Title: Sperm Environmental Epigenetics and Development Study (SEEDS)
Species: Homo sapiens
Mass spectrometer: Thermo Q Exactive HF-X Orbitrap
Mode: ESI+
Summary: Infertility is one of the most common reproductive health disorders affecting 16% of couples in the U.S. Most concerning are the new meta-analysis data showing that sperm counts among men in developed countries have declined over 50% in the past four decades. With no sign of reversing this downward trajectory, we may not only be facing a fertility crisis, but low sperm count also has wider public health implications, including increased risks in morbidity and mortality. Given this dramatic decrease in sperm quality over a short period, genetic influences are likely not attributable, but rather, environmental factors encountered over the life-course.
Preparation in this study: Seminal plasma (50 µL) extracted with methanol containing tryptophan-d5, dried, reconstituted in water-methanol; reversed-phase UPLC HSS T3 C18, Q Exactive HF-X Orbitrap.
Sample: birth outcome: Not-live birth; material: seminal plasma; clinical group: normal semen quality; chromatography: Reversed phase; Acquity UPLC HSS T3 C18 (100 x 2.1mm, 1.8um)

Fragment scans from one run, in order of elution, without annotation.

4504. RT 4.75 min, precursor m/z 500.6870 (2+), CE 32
{"ions": [[70.0652,107],[72.0810,428],[84.0445,390],[84.0809,321],[95.0602,102],[102.0552,179],[110.0713,483],[129.1028,286],[136.0756,172],[136.0871,209],[141.0659,250],[159.0767,346],[164.0820,247],[187.0711,243],[273.1185,999],[384.6445,154],[442.1495,237],[449.1844,94],[451.1527,129],[485.2122,100],[491.6793,204],[500.6899,511]]}

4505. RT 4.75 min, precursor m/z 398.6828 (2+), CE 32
{"ions": [[84.0446,999],[84.0809,355],[86.0965,460],[88.0397,171],[101.0711,268],[110.0712,662],[129.1031,316],[130.0500,668],[136.0873,569],[147.0772,675],[156.0775,191],[164.0821,745],[201.1244,569],[241.0810,307],[249.1709,198],[277.1643,409],[359.1747,173],[391.2082,212],[455.2559,144],[455.5935,215],[460.2330,196],[478.2447,133]]}

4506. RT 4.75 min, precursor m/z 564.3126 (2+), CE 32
{"ions": [[84.0444,106],[84.0809,174],[86.0966,131],[106.0501,64],[110.0715,390],[129.1025,371],[130.0497,72],[141.0656,45],[147.0771,110],[158.0924,135],[186.0880,111],[217.0827,64],[234.1093,81],[251.1505,39],[260.1216,66],[266.1617,59],[299.1715,63],[415.2326,67],[555.8021,110],[564.3123,999],[692.3928,44],[829.4482,51]]}

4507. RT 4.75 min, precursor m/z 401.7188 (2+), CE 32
{"ions": [[72.0809,543],[84.0446,435],[84.0807,304],[86.0966,999],[102.0553,275],[110.0716,244],[129.1022,663],[130.0868,165],[147.1123,310],[185.1645,162],[195.0775,177],[213.0875,152],[226.1194,228],[231.0980,174],[241.0824,208],[244.1295,133],[261.1568,336],[332.1921,793],[354.1678,211],[401.7193,140],[431.2556,390],[544.3471,179]]}

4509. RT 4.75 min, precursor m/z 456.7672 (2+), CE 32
{"ions": [[84.0808,287],[86.0965,396],[87.0555,75],[88.0392,87],[110.0716,524],[116.0706,484],[129.1023,334],[130.0862,104],[141.0659,123],[147.1134,112],[158.0927,338],[186.0874,210],[229.1549,776],[251.1516,73],[266.1597,97],[349.2100,74],[364.2279,68],[404.7378,86],[447.7685,127],[448.2560,238],[456.7676,999],[614.3608,127]]}

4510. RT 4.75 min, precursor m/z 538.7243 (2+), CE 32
{"ions": [[84.0443,235],[84.0809,640],[86.0965,321],[98.0969,270],[110.0712,425],[112.1122,999],[113.1162,290],[129.1029,209],[129.1387,667],[130.0659,190],[130.1414,178],[133.0607,444],[207.1384,139],[243.1096,153],[244.0930,190],[302.2204,152],[320.2297,158],[393.2837,144],[409.3017,225],[410.3095,653],[464.3566,420],[520.4376,296]]}

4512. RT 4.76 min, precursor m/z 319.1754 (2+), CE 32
{"ions": [[84.0447,134],[85.0285,123],[110.0714,131],[130.0497,158],[156.0759,43],[204.6357,70],[218.1601,63],[232.1587,84],[241.1603,44],[246.1556,208],[246.6531,66],[255.1593,112],[269.1568,123],[269.6574,40],[287.1680,112],[292.1601,56],[296.1733,480],[296.6757,149],[310.1695,102],[310.6703,41],[319.1758,999],[454.2706,58]]}

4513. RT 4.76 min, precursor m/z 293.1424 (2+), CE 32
{"ions": [[63.3951,94],[70.0654,259],[83.0606,158],[84.0441,203],[110.0712,699],[120.0808,999],[121.1758,78],[166.0617,166],[186.0926,243],[207.1234,105],[213.0990,619],[223.0816,209],[230.1288,222],[231.1125,877],[232.6244,523],[233.1252,128],[235.1205,368],[246.6217,156],[258.1248,158],[284.1393,668],[284.6387,246],[310.1499,430]]}

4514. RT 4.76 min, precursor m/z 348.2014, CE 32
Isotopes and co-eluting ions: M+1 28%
{"ions": [[84.0811,999],[85.0290,571],[129.9549,547]]}

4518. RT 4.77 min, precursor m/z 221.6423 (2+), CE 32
{"ions": [[70.0652,730],[86.0964,257],[104.1071,114],[115.0867,44],[116.0707,999],[138.0564,52],[155.0823,134],[161.9607,66],[163.0746,43],[172.1081,44],[197.1037,867],[198.1083,50],[207.0230,47],[214.1296,843],[215.1328,78],[299.2194,157],[327.2141,110]]}

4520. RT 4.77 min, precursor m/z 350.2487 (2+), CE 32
{"ions": [[59.1334,328],[60.0453,331],[69.0337,342],[81.0701,688],[84.0811,887],[98.0965,691],[99.0804,479],[110.0709,514],[158.0820,350],[176.0933,920],[221.1490,425],[281.2223,778],[307.0574,893],[332.2396,725],[332.7321,427],[341.2417,999],[350.2451,374],[506.3926,413]]}

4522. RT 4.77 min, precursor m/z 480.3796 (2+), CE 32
{"ions": [[84.0445,179],[84.0808,557],[88.0394,536],[104.0529,368],[106.0499,207],[110.0715,999],[129.1024,721],[133.0609,553],[167.0930,164],[195.0874,265],[221.1037,105],[226.1237,105],[244.0925,207],[420.2019,157],[436.5323,206],[445.5361,185],[468.8703,110],[474.5457,169],[474.8766,167],[480.3779,928],[598.7811,150],[602.2794,113]]}

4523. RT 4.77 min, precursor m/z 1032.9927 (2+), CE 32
{"ions": [[167.0923,21],[173.1283,41],[183.1129,48],[195.0870,50],[201.1232,53],[226.1180,23],[296.2009,24],[314.1401,24],[428.1769,47],[758.3517,26],[814.8690,23],[815.3644,24],[876.3832,113],[876.8821,76],[877.3808,26],[930.4495,21],[980.4568,21],[1023.9720,31],[1024.4718,43],[1024.9741,25],[1032.9781,999],[1751.7262,24]]}

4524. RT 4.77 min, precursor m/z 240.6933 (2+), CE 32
{"ions": [[70.0654,151],[72.0808,994],[151.1361,154],[165.1326,569],[167.1313,191],[174.1396,222],[179.1315,138],[205.1637,155],[213.6654,156],[214.1695,967],[214.6717,266],[222.6763,440],[223.1757,999],[223.6778,271],[226.0480,173],[227.0196,357],[229.0019,383],[243.0202,200],[391.2914,294],[392.2894,144],[409.3083,651],[410.3091,163]]}

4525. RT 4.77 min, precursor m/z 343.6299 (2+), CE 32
{"ions": [[70.0290,263],[84.0806,288],[86.0965,169],[87.0553,604],[88.0395,342],[99.0075,192],[110.0715,999],[130.0653,610],[156.0770,168],[159.0913,347],[185.0546,210],[201.1234,627],[207.1250,158],[225.0988,159],[235.0846,164],[236.0673,182],[253.0928,317],[283.6004,261],[305.5978,629],[306.1010,185],[314.1469,194],[328.4955,320]]}

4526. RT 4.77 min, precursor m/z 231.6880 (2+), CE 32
{"ions": [[70.0656,83],[72.0807,62],[85.0285,213],[86.0965,799],[87.1002,372],[88.1037,119],[116.0707,750],[117.0742,763],[118.0753,999],[119.0785,43],[173.0804,73],[183.9130,42],[214.1702,62],[223.1741,46],[391.2961,64]]}

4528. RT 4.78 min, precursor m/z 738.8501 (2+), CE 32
{"ions": [[102.0549,30],[110.0714,31],[129.1022,92],[175.0871,33],[240.1349,33],[259.0929,30],[355.1646,52],[477.2431,32],[552.2949,47],[576.3074,51],[609.8082,49],[645.8229,46],[665.3323,29],[674.3329,117],[674.8212,46],[691.3405,57],[729.8466,122],[730.3360,70],[738.8549,999],[763.3585,28],[819.4360,31],[947.4916,33]]}

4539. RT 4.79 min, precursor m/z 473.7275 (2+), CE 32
{"ions": [[72.0807,665],[84.0446,231],[84.0809,217],[101.0708,197],[102.0557,373],[118.0873,237],[124.0393,168],[129.1024,683],[141.0655,790],[159.0767,999],[187.0720,885],[187.1066,148],[226.1201,144],[239.1509,246],[240.1342,235],[244.1314,141],[302.7912,196],[361.2105,240],[380.6963,187],[473.7339,239],[489.2698,181],[760.3779,375]]}

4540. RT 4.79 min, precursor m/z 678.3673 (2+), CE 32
{"ions": [[110.0717,604],[129.1028,254],[130.0505,90],[147.0764,127],[201.1239,244],[238.4806,83],[279.7925,87],[302.3102,97],[302.7955,120],[416.4734,82],[546.0514,93],[678.3718,999]]}

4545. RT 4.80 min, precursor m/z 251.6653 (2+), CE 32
{"ions": [[84.0444,53],[84.0809,133],[86.0964,353],[129.1025,79],[130.0863,245],[138.0526,999],[139.0554,43],[147.1131,254],[154.0841,544],[197.1294,109]]}

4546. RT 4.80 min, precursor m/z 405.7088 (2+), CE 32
{"ions": [[84.0808,224],[86.0964,448],[87.0554,166],[95.0605,136],[101.0712,72],[110.0716,276],[129.1023,301],[132.1016,75],[136.0871,473],[156.0774,80],[164.0822,271],[227.1395,88],[292.1401,197],[309.6537,169],[318.1668,98],[318.6585,102],[327.1711,195],[361.2042,119],[375.2010,163],[383.7137,999],[384.2146,308],[521.2832,116]]}

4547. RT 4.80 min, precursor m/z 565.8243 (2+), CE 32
{"ions": [[84.0808,301],[86.0965,275],[129.1024,999],[130.0505,68],[130.1060,46],[147.0764,101],[185.1651,49],[186.1235,172],[215.1390,111],[234.1091,102],[240.1345,122],[243.1342,72],[371.2286,69],[419.2234,89],[444.7609,173],[445.2635,71],[484.3134,88],[548.2661,108],[565.8246,848],[647.3350,137],[760.4225,96],[888.5086,46]]}

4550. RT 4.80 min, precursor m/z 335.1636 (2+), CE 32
{"ions": [[70.0651,294],[72.0445,205],[74.0601,425],[86.0967,172],[110.0714,999],[118.0501,450],[159.0778,133],[160.0607,141],[187.0721,160],[187.1073,818],[205.0816,385],[223.1555,112],[234.1239,122],[251.1504,436],[262.6453,112],[306.1562,134],[317.2145,112],[320.1710,132],[321.0492,139],[324.1661,217],[338.1830,156],[437.2441,175]]}

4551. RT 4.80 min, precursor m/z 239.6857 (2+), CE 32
{"ions": [[58.0655,134],[84.0810,51],[112.1120,84],[129.1022,102],[157.1185,54],[166.1230,83],[173.1321,46],[187.1284,49],[199.1463,107],[213.1616,509],[213.6638,123],[222.1671,999],[222.6686,255],[225.0419,102],[230.6802,246],[231.1760,107],[239.6845,67],[403.2955,54],[421.3077,76]]}

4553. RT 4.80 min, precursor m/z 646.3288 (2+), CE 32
{"ions": [[101.0712,142],[110.0715,157],[129.1024,309],[130.0502,457],[143.1178,144],[145.0617,102],[147.0765,999],[147.1019,72],[187.0722,64],[216.0940,62],[216.1363,89],[218.1143,185],[234.1072,93],[275.1326,91],[362.1635,229],[573.2747,69],[619.8299,64],[637.2990,107],[637.8351,96],[930.4854,129],[1145.5663,113],[1146.5834,74]]}

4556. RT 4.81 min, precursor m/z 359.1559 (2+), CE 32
{"ions": [[70.0653,331],[72.0809,548],[84.0447,386],[88.0394,430],[102.0550,360],[112.0866,237],[130.0502,270],[140.0340,191],[148.0597,226],[152.0710,304],[157.1078,163],[213.1241,241],[239.1034,297],[239.1520,130],[241.1292,153],[257.1135,381],[259.0927,147],[306.6333,159],[397.1920,140],[415.1954,212],[433.2037,999],[434.2107,170]]}

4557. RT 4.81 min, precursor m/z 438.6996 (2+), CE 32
{"ions": [[70.0651,999],[71.0687,88],[84.0445,270],[84.0806,341],[86.0961,272],[88.0388,130],[89.2814,93],[101.0731,106],[104.0528,179],[105.0665,135],[106.0495,163],[110.0711,904],[129.1023,347],[156.0774,129],[157.0968,111],[201.1235,377],[202.6066,103],[211.0176,107],[416.6896,130],[438.6990,308],[552.2463,107]]}

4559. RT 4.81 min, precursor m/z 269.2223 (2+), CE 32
{"ions": [[81.0698,143],[84.0808,51],[99.0807,108],[112.1120,110],[182.0577,466],[210.0526,999],[260.2177,60],[260.7098,97],[269.2234,171]]}

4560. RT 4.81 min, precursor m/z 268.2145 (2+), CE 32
{"ions": [[58.0654,115],[81.0700,565],[84.0809,184],[98.0965,110],[99.0806,401],[112.1123,359],[129.1387,119],[182.0580,461],[201.6596,190],[202.1623,49],[210.0527,999],[210.1733,169],[210.6745,46],[219.1390,84],[250.6959,69],[259.2087,71],[259.7043,111],[268.2147,354],[291.2067,104],[345.2529,46],[419.3385,143]]}

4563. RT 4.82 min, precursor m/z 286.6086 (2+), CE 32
{"ions": [[88.0394,141],[110.0714,506],[130.0653,999],[131.0688,79],[146.0596,74],[159.0915,190],[170.0599,186],[188.0706,507],[190.0606,90],[206.0923,337],[206.5930,73],[225.0981,126],[233.5952,103],[235.0825,89],[236.0667,112],[246.0875,185],[253.0929,421],[254.6010,172],[255.0952,135],[263.6056,555],[264.1072,141],[368.1231,74]]}

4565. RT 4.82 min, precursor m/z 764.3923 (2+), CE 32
{"ions": [[110.0713,178],[129.1015,65],[130.0501,185],[147.0766,308],[166.0613,145],[195.0878,53],[209.1380,69],[218.1131,65],[220.1076,120],[237.1344,314],[294.1567,116],[362.1679,79],[682.3572,49],[691.3658,110],[691.8615,56],[714.8643,49],[746.8730,50],[755.3887,59],[755.8707,75],[764.3943,999],[1166.6226,63],[1291.6593,81]]}

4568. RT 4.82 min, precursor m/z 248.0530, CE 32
{"ions": [[60.0810,286],[61.0844,54],[145.0842,59],[146.0604,176],[147.0634,260],[159.0641,46],[188.0707,301],[189.0738,999],[189.1115,47],[248.0492,128]]}

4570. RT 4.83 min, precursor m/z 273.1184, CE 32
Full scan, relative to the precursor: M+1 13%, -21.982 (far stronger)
{"ions": [[84.9589,14],[133.1043,8],[144.1017,76],[160.0339,24],[164.8978,11],[184.9007,9],[202.9119,73],[216.0478,52],[218.8685,13],[220.9218,10],[230.9046,28],[240.8915,19],[258.9007,102],[273.1181,999]]}

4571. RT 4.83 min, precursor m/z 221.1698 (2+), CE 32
{"ions": [[58.0655,267],[62.0604,122],[70.0652,342],[81.0701,130],[84.9597,100],[86.0962,109],[90.9757,72],[102.0914,685],[104.1068,100],[116.0704,513],[123.1170,473],[161.0130,66],[197.1030,404],[214.1300,419],[221.1696,999],[258.1696,750],[259.1750,69],[299.2219,94],[302.1970,202],[327.2158,62],[380.2764,128],[381.2928,53]]}

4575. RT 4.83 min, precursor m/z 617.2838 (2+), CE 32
{"ions": [[86.0964,701],[101.0707,254],[102.0546,212],[110.0716,999],[129.1024,900],[130.0496,222],[147.0764,278],[156.0771,511],[157.0968,250],[185.0914,197],[186.0874,278],[216.0979,197],[234.1076,188],[240.1334,250],[527.2539,276],[527.5832,410],[612.0522,186],[716.9760,230],[717.3106,364],[790.3691,394],[790.8780,424],[791.3651,177]]}

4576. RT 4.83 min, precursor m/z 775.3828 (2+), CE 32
{"ions": [[110.0711,226],[130.0497,57],[147.0759,51],[166.0642,93],[195.0862,49],[201.1229,83],[209.1400,48],[220.1096,67],[237.1359,141],[248.8589,45],[294.1555,74],[729.0665,59],[729.3884,57],[757.0665,66],[757.3868,76],[766.3682,70],[775.3810,999],[1313.6143,115]]}

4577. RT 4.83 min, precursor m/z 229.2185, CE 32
{"ions": [[70.0651,63],[86.0965,533],[116.0707,999]]}

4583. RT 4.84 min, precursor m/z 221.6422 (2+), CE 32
{"ions": [[58.0655,299],[70.0653,646],[81.0700,123],[84.0810,103],[84.9595,177],[86.0961,306],[102.0912,581],[104.1070,256],[112.1123,93],[116.0707,999],[123.1168,419],[126.0562,142],[161.9605,190],[179.9695,91],[193.0043,94],[197.1031,982],[214.1315,859],[258.1671,529],[299.2193,222],[302.1957,154],[302.7760,108],[327.2160,128]]}

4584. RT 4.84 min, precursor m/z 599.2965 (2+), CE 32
{"ions": [[110.0714,426],[127.0868,111],[141.1024,156],[169.0972,143],[186.1238,679],[201.1231,49],[214.1185,247],[225.0981,59],[229.1189,53],[243.1088,84],[313.1880,54],[492.7404,94],[546.7745,89],[547.2748,69],[590.2952,99],[590.7880,106],[599.2975,999],[756.3638,70],[885.4077,105],[955.4863,62],[984.4758,195],[985.4713,67]]}

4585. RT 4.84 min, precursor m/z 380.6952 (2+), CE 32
{"ions": [[70.0289,249],[72.0809,999],[84.0446,68],[84.0808,155],[101.0710,102],[118.0864,137],[127.0504,80],[129.1024,661],[145.0608,168],[173.0557,151],[226.1186,288],[239.1502,187],[240.1339,196],[244.1289,102],[272.1240,86],[294.6704,68],[355.1613,98],[361.2081,124],[372.1880,69],[471.2569,103],[472.2426,135],[489.2672,137]]}

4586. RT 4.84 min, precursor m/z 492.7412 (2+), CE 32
{"ions": [[70.0652,70],[72.0808,490],[102.0550,59],[110.0714,882],[156.0771,46],[164.1182,48],[201.1235,165],[225.0981,57],[229.1181,123],[239.1517,54],[243.1089,70],[378.6855,101],[426.2220,212],[426.7234,76],[440.2191,152],[440.7221,61],[449.2263,79],[483.7360,195],[484.2375,86],[492.7411,999],[714.3802,60],[742.3720,100]]}

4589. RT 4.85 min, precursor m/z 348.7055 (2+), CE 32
{"ions": [[72.0806,62],[84.0807,89],[86.0964,999],[110.0714,457],[129.1019,107],[147.1127,45],[156.0774,96],[164.0814,46],[251.1512,44],[261.0602,58],[266.1605,70],[284.1714,102],[348.7049,170],[437.2131,61],[468.2892,66],[583.3182,213],[584.3232,46]]}

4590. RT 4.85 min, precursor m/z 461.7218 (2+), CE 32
{"ions": [[70.0289,173],[72.0809,999],[84.0449,110],[84.0810,138],[101.0710,79],[110.0722,93],[118.0867,78],[127.0501,72],[129.1023,257],[145.0616,114],[173.0565,157],[201.1235,66],[210.1121,147],[226.1190,311],[233.1171,72],[244.1304,122],[272.1267,92],[452.7210,179],[453.2218,66],[505.2571,80],[616.2843,90],[633.3087,140]]}

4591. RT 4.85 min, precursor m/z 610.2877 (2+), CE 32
{"ions": [[110.0715,111],[127.0872,16],[128.0324,14],[141.1022,24],[169.0974,24],[186.1238,106],[214.1189,47],[265.0915,25],[464.2134,18],[475.2374,25],[489.2368,57],[489.7375,24],[498.2442,33],[543.7691,64],[544.2703,24],[557.7662,87],[558.2675,47],[566.7717,34],[601.2854,40],[601.7778,57],[602.2700,31],[610.2888,999]]}

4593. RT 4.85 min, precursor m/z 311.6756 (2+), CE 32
{"ions": [[55.8099,231],[65.3337,204],[70.0656,232],[72.0816,254],[110.0711,958],[122.0015,180],[129.1380,216],[140.8926,176],[159.0450,202],[239.1482,506],[248.1546,364],[266.0799,244],[280.1625,254],[284.0926,870],[288.1590,350],[288.6736,661],[311.6723,999]]}

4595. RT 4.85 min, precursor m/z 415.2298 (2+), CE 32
{"ions": [[70.0652,181],[72.0809,562],[84.0442,150],[86.0964,131],[87.0551,130],[110.0721,166],[112.0869,84],[127.0868,200],[141.1028,115],[152.0712,95],[169.0974,108],[185.0923,206],[186.1239,380],[201.1229,134],[287.1772,113],[290.1242,95],[336.6755,381],[337.1760,109],[393.2171,999],[393.7184,284],[415.2336,621],[424.1519,106]]}

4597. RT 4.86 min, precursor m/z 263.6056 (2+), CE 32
{"ions": [[88.0395,250],[110.0710,999],[143.0019,285],[159.0916,436],[174.8982,271],[190.8733,212],[206.0928,976],[246.0901,295],[248.9051,433],[248.9683,919],[263.6042,375],[382.1599,233],[506.2309,232]]}

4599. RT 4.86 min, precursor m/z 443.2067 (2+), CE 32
{"ions": [[72.0807,79],[84.0444,86],[102.0551,93],[110.0714,999],[112.0872,60],[183.1128,142],[201.1237,107],[367.6829,176],[368.1857,67],[376.6880,204],[377.1886,67],[378.6841,74],[390.6850,207],[399.6911,94],[425.2005,68],[434.2010,347],[434.7032,135],[443.2044,879],[486.2687,59],[514.2598,64],[615.3117,67],[643.3041,118]]}

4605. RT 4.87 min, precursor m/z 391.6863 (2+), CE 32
{"ions": [[70.0285,63],[72.0809,554],[84.0443,46],[84.0806,55],[101.0705,88],[118.0858,52],[129.1029,173],[149.0228,40],[226.1181,42],[239.1499,81],[240.1336,77],[244.1310,39],[272.1263,38],[334.1725,73],[342.1512,161],[361.2131,45],[368.6848,39],[383.1764,100],[383.6746,40],[391.6862,999],[400.1823,43],[683.2958,72]]}

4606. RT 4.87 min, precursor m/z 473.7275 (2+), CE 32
{"ions": [[72.0809,645],[84.0447,257],[84.0808,224],[101.0703,134],[102.0551,328],[118.0864,209],[124.0396,220],[129.1022,646],[141.0659,752],[159.0764,999],[187.0716,658],[226.1197,148],[239.1494,195],[240.1348,276],[244.1292,137],[272.1234,132],[355.1626,156],[361.2083,255],[380.6973,227],[473.7278,164],[489.2617,163],[760.3777,331]]}

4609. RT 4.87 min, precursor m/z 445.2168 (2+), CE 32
{"ions": [[72.0808,999],[84.0444,378],[84.0809,223],[101.0709,127],[102.0550,187],[118.0862,234],[129.1023,700],[181.0611,142],[226.1193,116],[233.1125,103],[239.1501,181],[240.1337,234],[284.0880,119],[337.1500,239],[355.1609,663],[361.2081,271],[372.1878,107],[383.1561,173],[471.2557,135],[472.2411,200],[489.2670,205],[754.3369,118]]}

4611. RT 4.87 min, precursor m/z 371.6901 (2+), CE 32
{"ions": [[55.0545,102],[72.0808,999],[87.0553,126],[102.0549,78],[110.0714,561],[127.0866,201],[141.1022,128],[152.0705,101],[156.0769,387],[169.0970,113],[186.1237,358],[201.1233,99],[226.1184,91],[251.1394,68],[335.1690,112],[336.1695,94],[359.5052,151],[359.8388,125],[390.6842,71],[399.6903,145],[449.2252,204],[449.7259,125]]}

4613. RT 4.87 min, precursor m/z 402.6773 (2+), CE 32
{"ions": [[70.0287,63],[70.0651,145],[72.0809,284],[84.0442,72],[84.0807,76],[86.0964,86],[101.0710,60],[110.0714,137],[129.1022,71],[187.1450,70],[324.1620,64],[352.6335,54],[353.1382,92],[379.6547,67],[392.6739,89],[394.1635,60],[402.6767,999],[435.2320,81],[568.2736,69],[667.3358,55],[782.3600,214],[783.3528,71]]}

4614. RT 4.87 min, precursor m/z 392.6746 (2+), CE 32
{"ions": [[55.0543,87],[70.0285,90],[70.0653,425],[72.0809,999],[73.0841,72],[84.0445,126],[84.0807,135],[86.0963,83],[101.0707,139],[110.0715,148],[118.0861,66],[129.1023,254],[187.1438,241],[226.1187,92],[241.1357,69],[334.6730,76],[342.6551,107],[375.1590,72],[383.6721,246],[384.1694,89],[392.6802,768],[684.3055,55]]}

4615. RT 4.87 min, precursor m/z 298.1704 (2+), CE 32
{"ions": [[110.0713,81],[220.1578,43],[234.1553,68],[243.1590,105],[252.1657,45],[257.1586,72],[257.6548,48],[266.0204,54],[266.1622,205],[266.6629,60],[275.1683,271],[275.6708,62],[281.0510,147],[282.0515,187],[283.0366,65],[284.0316,162],[289.1627,82],[298.1711,449],[300.0622,999],[301.0583,139]]}

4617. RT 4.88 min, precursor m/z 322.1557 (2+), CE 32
{"ions": [[70.0289,805],[72.0809,778],[84.0451,195],[84.0811,260],[101.0711,272],[129.1025,999],[145.0603,306],[157.0974,140],[173.0564,272],[226.1186,634],[239.1498,192],[240.1336,209],[243.6448,379],[244.1311,234],[272.1204,181],[300.1855,827],[300.6860,154],[322.1533,199],[355.1615,240],[372.1870,437],[471.2566,160],[528.2719,274]]}

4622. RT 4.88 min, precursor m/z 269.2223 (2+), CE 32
{"ions": [[58.0654,220],[81.0700,999],[82.0733,105],[84.0808,321],[98.0965,171],[99.0805,811],[112.1121,710],[129.1387,223],[202.1610,122],[202.6674,298],[210.6749,93],[211.1804,238],[221.1533,167],[242.6990,92],[251.7030,178],[260.2163,218],[260.7113,292],[269.2221,812],[293.2224,209],[347.2676,89],[420.3407,81],[421.3563,264]]}

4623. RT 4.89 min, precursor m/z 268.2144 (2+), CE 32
{"ions": [[58.0654,177],[81.0700,999],[84.0809,302],[98.0965,180],[99.0805,755],[112.1123,613],[129.1389,227],[141.1027,60],[173.1315,60],[201.1294,77],[201.6595,329],[202.1605,91],[210.1723,296],[210.6753,63],[219.1375,157],[250.6974,101],[259.2094,145],[259.7037,169],[268.2149,694],[291.2077,169],[345.2560,88],[419.3387,253]]}

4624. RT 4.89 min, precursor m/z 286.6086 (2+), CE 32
{"ions": [[50.9277,99],[60.0560,105],[70.0654,230],[70.0982,107],[72.0813,211],[72.1408,100],[110.0715,999],[111.0753,254],[124.3033,98],[129.1027,194],[129.1378,98],[130.0658,252],[156.0784,297],[157.0802,184],[206.0927,146],[211.1092,117],[216.5675,117],[218.8765,127],[262.6456,123],[263.6058,161],[388.1990,142],[416.1906,155]]}

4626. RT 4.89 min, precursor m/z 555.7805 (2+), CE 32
{"ions": [[88.0396,57],[110.0715,285],[127.0869,150],[141.1023,208],[156.0770,378],[169.0974,206],[186.1239,999],[201.1230,77],[214.1186,366],[229.1183,78],[239.1498,56],[267.1064,58],[313.1894,69],[449.2235,160],[532.2758,58],[547.2698,72],[555.7799,936],[669.3351,133],[760.3871,79],[798.3743,203],[897.4431,343],[898.4452,106]]}

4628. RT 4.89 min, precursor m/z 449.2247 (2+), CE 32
{"ions": [[72.0809,580],[102.0550,60],[110.0714,415],[112.0869,35],[156.0770,402],[183.1130,55],[201.1233,168],[229.1182,105],[239.1508,49],[241.1297,35],[249.0976,33],[267.1079,45],[335.1695,127],[399.6900,44],[426.2216,39],[449.2253,999],[532.2736,37],[613.3333,34],[669.3334,75],[714.3816,34],[742.3716,66],[798.3762,40]]}

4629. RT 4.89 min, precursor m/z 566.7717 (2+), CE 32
{"ions": [[110.0714,95],[127.0865,16],[141.1017,23],[156.0766,39],[169.0969,22],[178.0580,19],[186.1237,112],[214.1188,45],[433.7216,41],[464.2218,19],[475.2372,20],[489.2387,29],[489.7306,40],[498.2426,405],[498.7437,160],[557.7700,16],[558.2589,47],[558.7562,22],[566.7721,999],[973.4889,25]]}

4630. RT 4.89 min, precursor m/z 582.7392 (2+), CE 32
{"ions": [[110.0715,499],[112.0871,208],[127.0865,122],[141.1023,151],[156.0770,293],[169.0973,139],[186.1241,686],[214.1187,224],[376.1685,148],[379.1076,141],[440.6845,114],[462.2063,218],[491.2050,118],[505.2065,120],[524.2295,137],[530.7309,290],[531.2338,162],[560.2407,250],[560.7406,158],[573.7444,228],[574.2342,193],[582.7426,999]]}
